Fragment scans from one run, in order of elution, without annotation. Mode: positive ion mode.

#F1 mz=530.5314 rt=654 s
**MODERATE [8-33%]** 158.961	496.321	482.518	149.028	156.991	464.962	528.551	303.056	465.211	218.115	288.910	489.512	362.928	527.792	528.369	310.828
**INTENSE [>33%]** 530.527	226.951

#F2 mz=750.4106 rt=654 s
**FAINT [<8%]** 497.403	706.802	227.034	307.898	466.573
**MODERATE [8-33%]** 712.385	226.952	362.924	430.915	684.406	747.841	490.886	413.227	247.207	750.412
**INTENSE [>33%]** 709.378	711.377	710.390

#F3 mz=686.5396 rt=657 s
**MODERATE [8-33%]** 226.949	390.228	523.591	248.106	416.982	430.916	320.896	683.580	158.964	200.949	292.153	311.770	421.211	683.524
**INTENSE [>33%]** 388.232	683.431	389.239	684.445

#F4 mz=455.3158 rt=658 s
**FAINT [<8%]** 401.283	226.968	318.163	299.758	190.981	452.800	407.329	452.292	321.870	452.504	453.255	362.930
**MODERATE [8-33%]** 184.892	453.788	452.534	453.300	453.046
**INTENSE [>33%]** 455.316

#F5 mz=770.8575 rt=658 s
**MODERATE [8-33%]** 498.901	566.895	634.874	362.923	294.948	494.568	158.966	768.626	526.816	463.797	562.365	631.765	431.914	227.956	294.864	320.856
**INTENSE [>33%]** 226.950	430.915

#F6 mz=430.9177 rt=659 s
**FAINT [<8%]** 157.014	227.956	320.858	428.281	319.879	369.803	429.414	156.095	392.310	428.726	374.256	362.760	388.139
**MODERATE [8-33%]** 158.963	429.316	362.927	252.876
**INTENSE [>33%]** 226.952

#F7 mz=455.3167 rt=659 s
**FAINT [<8%]** 226.956	453.529	205.128	185.888	344.793	391.203	389.257	316.153	453.362	451.039	216.106
**MODERATE [8-33%]** 184.892	385.174	242.284	320.861	216.923	159.983
**INTENSE [>33%]** 455.313

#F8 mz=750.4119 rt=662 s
**FAINT [<8%]** 694.347	226.952	693.349	747.848	750.409	713.379	362.928	335.069	227.955	158.966	653.305
**MODERATE [8-33%]** 712.380
**INTENSE [>33%]** 709.379	710.381	711.377

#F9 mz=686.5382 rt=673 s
**MODERATE [8-33%]** 226.952	389.233	683.444	621.459	489.822	364.397	684.444	90.979	140.055	612.459	158.966	566.882	179.077	430.919	466.227	617.496
**INTENSE [>33%]** 388.233	686.537

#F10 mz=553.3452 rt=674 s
**FAINT [<8%]** 550.627	464.519	499.287	386.158	441.016	235.053	550.675	538.312	282.307	381.250
**MODERATE [8-33%]** 508.543	385.152	551.639	551.355	441.211	509.552
**INTENSE [>33%]** 497.280	498.285

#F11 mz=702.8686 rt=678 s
**MODERATE [8-33%]** 498.900	431.918	158.964	700.514	361.138	566.885	669.473	362.135	416.282	294.936	401.947	290.104	665.154
**INTENSE [>33%]** 430.912	226.951	362.928	345.161	289.099

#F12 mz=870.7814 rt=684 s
**MODERATE [8-33%]** 566.883	867.572	362.923	830.301	430.914	598.727	430.967	227.955	591.353	228.960	301.217	832.293	341.020	498.907	500.944	242.920
**INTENSE [>33%]** 226.950	158.964

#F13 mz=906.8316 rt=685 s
**MODERATE [8-33%]** 634.870	703.863	294.939	614.250	770.851	565.245	283.261
**INTENSE [>33%]** 226.949	537.223	631.244	904.574	903.559	632.257	362.924	587.262	538.230	581.218	613.243

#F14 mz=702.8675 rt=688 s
**MODERATE [8-33%]** 362.929	566.890	699.489	698.979	158.965	498.902	294.943	345.155	401.226	494.561	193.048	363.169	672.951	410.244	217.131	290.111
**INTENSE [>33%]** 226.950	430.912

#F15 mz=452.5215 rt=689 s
**FAINT [<8%]** 226.954	449.368	449.292	209.032	317.915	449.479	228.268	300.896	381.293	450.471	258.275	283.312	190.976	393.222	242.282	261.033	262.014
**INTENSE [>33%]** 452.520

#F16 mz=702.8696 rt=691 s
**MODERATE [8-33%]** 498.896	158.965	669.978	566.891	700.502	227.962	432.916	431.916	698.516	227.986	625.359	699.976	428.946
**INTENSE [>33%]** 430.912	226.953	699.492	698.990	362.927

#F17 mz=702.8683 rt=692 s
**MODERATE [8-33%]** 158.967	289.100	498.900	699.995	494.566	373.230	698.469	376.713	699.752	432.920	284.301	634.873
**INTENSE [>33%]** 698.983	430.915	226.952	699.487	362.928	566.890

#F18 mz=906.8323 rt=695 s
**FAINT [<8%]** 294.946	634.879	625.276	588.271
**MODERATE [8-33%]** 226.951	430.915	537.227	362.925	613.247	555.240	770.858	581.218	904.565	566.891	633.264	838.854
**INTENSE [>33%]** 631.255	632.255

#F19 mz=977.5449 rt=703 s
**MODERATE [8-33%]** 909.546	770.853	158.961	931.531	839.488	495.570	502.498	430.908	496.581	633.246	932.537	537.228	294.938	587.268
**INTENSE [>33%]** 494.567	226.952	362.927	631.263

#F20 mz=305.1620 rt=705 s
**INTENSE [>33%]** 303.144	303.203	237.132	180.985	302.676

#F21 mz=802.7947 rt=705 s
**FAINT [<8%]** 168.073
**MODERATE [8-33%]** 362.924	498.900	430.912	158.964	362.976	522.592	456.287	566.886	600.866	146.119	239.963	328.934	533.064	229.159	281.933	535.101
**INTENSE [>33%]** 226.954

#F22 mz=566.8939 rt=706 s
**FAINT [<8%]** 152.061	564.365	529.332	124.112	527.030	175.204
**MODERATE [8-33%]** 227.954	294.942	363.928	498.916	564.611	292.981	159.971	565.323
**INTENSE [>33%]** 362.928	226.953	430.915	158.965

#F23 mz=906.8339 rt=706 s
**FAINT [<8%]** 581.214	538.229	633.257	770.852	599.232	582.219	614.247	903.560	430.918	511.246
**MODERATE [8-33%]** 555.237	613.239	226.953	587.259	362.928	537.225
**INTENSE [>33%]** 631.254	632.256

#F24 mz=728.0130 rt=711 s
**MODERATE [8-33%]** 437.283	725.687	242.926	348.017	478.984	457.062	579.622	235.130	352.266	179.071	230.931
**INTENSE [>33%]** 728.009	685.434	226.954	456.843	388.861	686.434	311.247

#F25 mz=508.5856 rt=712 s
**FAINT [<8%]** 468.984	442.789	505.514	308.011	506.337	310.296	362.916	441.287	243.942	254.244	459.226	283.332	306.898
**MODERATE [8-33%]** 506.552	240.267	506.540	371.171
**INTENSE [>33%]** 508.581

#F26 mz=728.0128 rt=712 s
**MODERATE [8-33%]** 686.433	430.912	226.951	593.812	660.359	252.885	578.793	366.851	558.869	265.962	366.908	725.497	494.581	725.029	317.152	320.866
**INTENSE [>33%]** 728.009	685.438

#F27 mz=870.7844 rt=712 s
**MODERATE [8-33%]** 158.965	566.890	498.906	279.193	634.878	867.707	364.229	213.138	867.561	295.938	534.053	478.566	823.495	494.556	567.879	570.449
**INTENSE [>33%]** 226.952	430.919

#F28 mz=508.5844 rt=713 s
**FAINT [<8%]** 505.536	506.532	439.162	440.172	440.124	504.791	171.056	506.456	474.470	497.688	243.100	506.953	407.952	326.334	438.239	256.262
**MODERATE [8-33%]** 226.953
**INTENSE [>33%]** 508.580

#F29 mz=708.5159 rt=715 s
**FAINT [<8%]** 441.201	553.329	447.913	297.206
**MODERATE [8-33%]** 664.455	552.328	496.271	439.204	607.389	226.954	706.510	608.388	665.459	497.276
**INTENSE [>33%]** 495.264	708.510	551.328	663.453

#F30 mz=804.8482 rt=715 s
**FAINT [<8%]** 431.913	112.050	534.568	294.963	364.928	522.625	634.868	636.926	390.338	756.686
**MODERATE [8-33%]** 226.950	566.882	430.910	122.096	362.931	147.120	498.904
**INTENSE [>33%]** 146.118

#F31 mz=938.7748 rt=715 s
**MODERATE [8-33%]** 362.927	158.961	277.176	503.257	498.902	524.597	566.880	634.877	294.942	635.867	702.867	161.138	430.918	231.164	355.185	909.536	243.951
**INTENSE [>33%]** 226.951

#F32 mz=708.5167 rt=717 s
**FAINT [<8%]** 440.209	497.273	553.341	226.954	430.927	666.466	383.143
**MODERATE [8-33%]** 496.271	439.205	552.330	607.391	665.466	608.399
**INTENSE [>33%]** 708.513	495.267	663.456	664.458	551.330

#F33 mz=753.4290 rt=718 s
**FAINT [<8%]** 158.970	271.158
**MODERATE [8-33%]** 226.953	94.067	753.430	687.435	711.385	710.387	712.392	119.091	750.820	751.519	751.560	244.082	727.481	419.269
**INTENSE [>33%]** 685.435	686.440

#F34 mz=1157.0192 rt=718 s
**FAINT [<8%]** 158.963	336.928	685.432	242.288	267.071	702.885	686.442	992.773	319.038	542.912	418.296
**MODERATE [8-33%]** 226.948	362.922	498.906	430.919	496.579
**INTENSE [>33%]** 494.567	495.571

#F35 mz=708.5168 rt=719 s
**FAINT [<8%]** 608.395	440.209	383.140	497.273	553.331
**MODERATE [8-33%]** 496.272	439.207	607.391	552.331	665.460
**INTENSE [>33%]** 663.456	708.514	495.267	664.458	551.331

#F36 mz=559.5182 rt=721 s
**FAINT [<8%]** 543.379	556.315	357.142
**MODERATE [8-33%]** 516.513	556.827	215.095	556.448	218.912	555.860	557.588	422.878	132.981	226.956	227.958	291.120	340.091	380.947
**INTENSE [>33%]** 559.516

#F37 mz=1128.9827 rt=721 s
**FAINT [<8%]** 472.490	1107.905	609.847	464.169	227.043	669.180	331.209
**MODERATE [8-33%]** 430.912	226.952	468.545	379.920	1128.992	312.002	551.364	462.843	1020.038
**INTENSE [>33%]** 466.535	467.535

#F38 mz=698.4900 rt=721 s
**MODERATE [8-33%]** 294.930	311.287	559.515	634.871	608.404	664.463	384.778	336.153	498.908	519.214	365.221	665.426
**INTENSE [>33%]** 226.951	698.488	430.912	566.891	158.964	362.924

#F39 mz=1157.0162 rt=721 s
**FAINT [<8%]** 685.464	362.928	169.943	261.148	594.022	1010.242	491.496	1076.819	494.151	552.332	553.399
**MODERATE [8-33%]** 495.569	226.952	1157.013	158.963	498.904	496.570
**INTENSE [>33%]** 494.565

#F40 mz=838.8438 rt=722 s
**FAINT [<8%]** 635.874	173.081	227.951	703.874	174.096	178.123	175.079	301.216
**MODERATE [8-33%]** 362.925	702.866	430.916	566.891	634.871	158.964	498.896	175.122	567.886
**INTENSE [>33%]** 226.951

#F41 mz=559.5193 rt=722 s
**FAINT [<8%]** 517.500	527.837	294.935	134.864	226.951	320.880	284.297	488.873	357.149	216.924	545.518
**MODERATE [8-33%]** 557.508	516.504
**INTENSE [>33%]** 559.516

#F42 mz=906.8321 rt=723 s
**MODERATE [8-33%]** 632.255	556.236	613.245	588.269	634.875	770.838	538.229	572.226	903.562	498.902	566.891	511.252
**INTENSE [>33%]** 631.252	537.227	226.952	555.236	587.261	581.215

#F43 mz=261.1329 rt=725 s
**FAINT [<8%]** 178.988	134.082	242.145	259.020	259.116
**INTENSE [>33%]** 261.134

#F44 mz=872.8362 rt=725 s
**MODERATE [8-33%]** 566.883	634.870	430.914	158.965	702.857	870.759	455.310	522.588	294.943	458.769	498.891	770.843	869.830	838.849	746.158	516.226
**INTENSE [>33%]** 226.952	362.921

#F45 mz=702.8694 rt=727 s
**MODERATE [8-33%]** 566.894	362.920	431.927	498.899	294.941	499.912	702.867	699.488	634.867	410.770	325.295	672.447	390.242	445.288	227.956
**INTENSE [>33%]** 226.952	430.914	158.966

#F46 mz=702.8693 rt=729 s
**MODERATE [8-33%]** 362.923	158.965	498.900	566.893	294.941	499.900	634.871	189.132	431.919	432.933	429.885	134.098	159.965	236.982	233.214	270.974
**INTENSE [>33%]** 226.951	430.913

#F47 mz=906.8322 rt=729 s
**MODERATE [8-33%]** 903.555	555.236	581.219	537.229	634.877	538.237	770.843	158.963	632.250	904.563	572.239	515.242	702.860
**INTENSE [>33%]** 226.952	430.919	631.253	587.261	362.926

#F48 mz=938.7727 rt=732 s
**MODERATE [8-33%]** 430.918	158.966	566.888	634.870	498.913	362.924	838.836	258.954	497.326	265.963	518.319	583.449	159.969	538.249	337.097	140.142	242.924
**INTENSE [>33%]** 226.953

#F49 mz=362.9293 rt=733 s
**FAINT [<8%]** 226.918	361.277	319.938	317.128	228.956	320.907	361.103	132.988	154.046	328.261	361.139	195.099	303.160	306.205
**MODERATE [8-33%]** 361.235	227.954
**INTENSE [>33%]** 226.952	158.964

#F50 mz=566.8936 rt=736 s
**FAINT [<8%]** 359.882	564.366	386.256
**MODERATE [8-33%]** 294.937	564.608	363.931	431.905	510.558	282.322	332.769	523.574	126.852	549.582	240.270
**INTENSE [>33%]** 226.953	158.965	362.928	430.915

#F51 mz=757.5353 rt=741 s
**MODERATE [8-33%]** 757.530	352.800	755.694	624.838	489.425	352.894	430.920	755.642	460.254	494.568	543.087	486.931	754.698	216.926	265.962
**INTENSE [>33%]** 226.952	755.458	523.602

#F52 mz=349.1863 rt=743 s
**FAINT [<8%]** 317.717	137.056	243.946	213.959	158.966	339.813	347.161	346.152
**MODERATE [8-33%]** 226.947	347.253	245.156	347.189	160.140	288.326
**INTENSE [>33%]** 349.185

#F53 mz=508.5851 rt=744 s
**FAINT [<8%]** 226.949	371.162	439.154	243.296	172.865	209.191	506.322	147.130	156.949	311.918	254.276	256.305	465.534	242.288	442.266	476.805
**MODERATE [8-33%]** 506.563
**INTENSE [>33%]** 508.583

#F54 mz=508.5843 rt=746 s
**FAINT [<8%]** 506.563	439.141	437.236	262.872	370.949	504.313	242.282	471.056	492.804	466.063	320.247	506.510	311.988	371.172	504.018	304.966	464.521
**INTENSE [>33%]** 508.581

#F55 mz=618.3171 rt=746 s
**FAINT [<8%]** 562.253	174.210	481.266
**MODERATE [8-33%]** 523.223	335.068	316.061	522.226	226.954	524.227	510.554	343.133
**INTENSE [>33%]** 315.060	577.288	521.226	333.070	578.290	579.286	317.055

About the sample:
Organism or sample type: Cyanobacteria
Mass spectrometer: maXis
Preparation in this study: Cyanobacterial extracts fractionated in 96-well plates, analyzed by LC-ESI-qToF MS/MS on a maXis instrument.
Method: LC-ESI-qToF MS/MS, maXis
Dataset: Cyanobacteria
